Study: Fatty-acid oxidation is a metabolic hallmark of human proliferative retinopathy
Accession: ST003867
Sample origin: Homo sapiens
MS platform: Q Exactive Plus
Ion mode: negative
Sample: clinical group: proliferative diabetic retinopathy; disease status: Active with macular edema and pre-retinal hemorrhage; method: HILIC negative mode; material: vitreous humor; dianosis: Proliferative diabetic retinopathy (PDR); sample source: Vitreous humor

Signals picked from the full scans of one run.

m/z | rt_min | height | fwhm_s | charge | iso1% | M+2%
89.024 | 15.79 | 1.2e6 | 1 | - | - | -
125.009 | 15.79 | 1.6e5 | 5 | - | - | -
108.992 | 15.79 | 1.3e5 | 3 | - | - | -
78.967 | 15.80 | 2.0e5 | 4 | - | - | -
141.001 | 15.80 | 1.5e5 | 3 | - | - | -
89.024 | 15.83 | 1.4e6 | 4 | - | - | -
175.051 | 15.83 | 2.2e5 | 6 | - | - | -
175.050 | 15.83 | 2.1e5 | 4 | - | - | -
109.000 | 15.83 | 1.3e5 | 9 | - | - | -
89.024 | 15.83 | 1.4e6 | 1 | - | - | -
109.996 | 15.85 | 8.2e5 | 7 | - | - | -
78.967 | 15.85 | 2.3e5 | 2 | - | - | -
119.017 | 15.86 | 8.3e5 | 2 | - | - | -
175.037 | 15.86 | 2.2e5 | 3 | - | - | -
141.001 | 15.89 | 1.7e5 | 4 | - | - | -
172.950 | 15.90 | 1.3e5 | 1 | - | - | -
78.967 | 15.91 | 2.2e5 | 2 | - | - | -
186.965 | 15.91 | 1.3e5 | 1 | - | - | -
96.977 | 15.92 | 2.8e5 | 3 | - | - | -
141.001 | 15.93 | 1.8e5 | 6 | - | - | -
212.095 | 15.93 | 1.2e5 | 2 | - | - | -
175.050 | 15.93 | 2.1e5 | 3 | - | - | -
109.996 | 15.93 | 8.9e5 | 1 | - | - | -
78.967 | 15.93 | 2.2e5 | 2 | - | - | -
212.056 | 15.96 | 1.2e5 | 3 | - | - | -
89.024 | 15.97 | 1.4e6 | 1 | - | - | -
96.977 | 15.97 | 2.7e5 | 3 | - | - | -
175.052 | 15.97 | 1.5e5 | 2 | - | - | -
172.964 | 15.97 | 1.3e5 | 4 | - | - | -
207.059 | 15.97 | 1.2e5 | 5 | - | - | -
78.967 | 15.98 | 2.4e5 | 2 | - | - | -
